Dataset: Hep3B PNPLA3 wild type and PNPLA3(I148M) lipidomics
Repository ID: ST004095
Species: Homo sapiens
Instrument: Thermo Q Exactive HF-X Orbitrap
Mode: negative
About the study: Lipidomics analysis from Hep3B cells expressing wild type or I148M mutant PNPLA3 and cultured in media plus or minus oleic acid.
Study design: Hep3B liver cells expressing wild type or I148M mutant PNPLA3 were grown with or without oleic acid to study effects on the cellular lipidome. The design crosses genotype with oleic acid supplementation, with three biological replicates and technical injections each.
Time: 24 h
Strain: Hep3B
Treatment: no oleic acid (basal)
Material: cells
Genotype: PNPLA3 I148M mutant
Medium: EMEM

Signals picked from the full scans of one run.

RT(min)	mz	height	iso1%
9.79	829.5922	9.6e4	59
9.79	1768.0724	9.0e4	109
9.79	1014.4951	8.4e4	-
9.79	875.9283	8.1e4	-
9.79	212.8814	6.0e4	-
9.79	295.2277	5.5e4	-
9.80	1019.5090	2.1e5	55
9.80	765.5271	1.1e5	-
9.80	715.6119	7.6e4	-
9.80	312.1723	6.9e4	-
9.80	1572.0831	6.0e4	-
9.80	220.8837	5.3e4	-
9.80	634.4665	4.7e4	-
9.80	297.2434	4.4e4	-
9.82	884.4364	9.4e4	-
9.82	212.9103	4.8e4	-
9.83	859.5863	1.5e5	71
9.83	883.0615	8.3e4	-
9.83	1081.4797	8.1e4	-
9.83	718.5748	5.2e4	-
9.84	214.1345	1.6e5	-
9.84	244.9852	1.3e5	-
9.84	1013.4914	1.0e5	-
9.84	1087.4957	9.5e4	49
9.84	1226.7448	7.2e4	-
9.84	383.3531	6.4e4	-
9.84	910.5057	5.7e4	-
9.84	711.4801	4.7e4	-
9.84	227.0922	4.5e4	-
9.84	232.9863	4.5e4	-
9.86	922.6116	1.9e5	71
9.86	740.5250	1.0e5	69
9.86	707.4669	5.2e4	-
9.88	299.9189	2.0e5	-
9.89	940.4550	5.1e4	-
9.89	756.5185	4.7e4	-
9.89	283.1914	4.2e4	-
9.91	861.5449	1.5e5	-
9.91	822.4523	7.9e4	45
9.91	816.4364	6.7e4	-
9.92	754.4642	2.0e5	42
9.92	787.4751	1.5e5	41
9.92	850.4851	8.7e4	-
9.92	664.4773	8.3e4	-
9.92	873.4718	8.2e4	-
9.92	812.5228	8.0e4	-
9.92	359.0707	3.7e4	-
9.93	718.4826	1.5e5	-
9.93	911.5563	1.0e5	-
9.93	855.4618	6.2e4	-
9.93	936.5191	5.3e4	-
9.95	763.5621	1.6e5	61
9.95	870.5385	5.2e4	-
9.95	645.4505	4.6e4	-
9.97	780.4805	1.6e5	37
9.97	280.9830	5.9e4	-
9.98	676.4920	1.1e5	-
9.98	264.9343	4.7e4	-
9.99	848.4682	4.4e4	-
10.01	730.5478	3.1e5	50
10.01	749.4905	2.7e5	-
10.01	830.4961	1.4e5	-
10.01	529.3895	1.2e5	-
10.01	786.5382	1.1e5	-
10.01	813.4933	8.1e4	-
10.01	804.5049	5.9e4	-
10.01	1090.4780	5.6e4	-
10.01	761.4967	4.6e4	-
10.02	1028.5080	1.3e5	-
10.02	1297.7623	7.3e4	-
10.02	1588.0604	6.9e4	-
10.02	747.5637	6.4e4	-
10.02	211.0972	5.4e4	-
10.02	619.4667	5.4e4	-
10.02	311.2227	5.3e4	-
10.02	1512.0281	5.2e4	-
10.04	862.5608	3.5e5	68
10.04	759.5647	1.7e5	49
10.04	766.5302	1.5e5	-
10.04	214.4116	1.5e5	-
10.04	824.9663	1.4e5	-
10.04	814.5169	1.3e5	-
10.04	1022.4902	1.1e5	-
10.04	908.5065	9.6e4	-
10.04	877.5761	6.4e4	-
10.04	206.3920	5.7e4	-
10.06	954.5030	2.2e5	61
10.06	824.1090	1.8e5	45
10.06	1672.0777	1.1e5	106
10.06	1554.0724	9.2e4	-
10.06	1528.0498	7.0e4	-
10.06	219.8783	6.3e4	-
10.06	233.9303	4.7e4	-
10.06	1562.0386	4.4e4	-
10.07	960.5198	2.8e5	62
10.07	825.6396	1.9e5	-
10.07	785.5363	1.7e5	-
10.07	845.5200	1.5e5	-
10.07	397.3685	1.3e5	-
10.07	206.1357	1.2e5	-
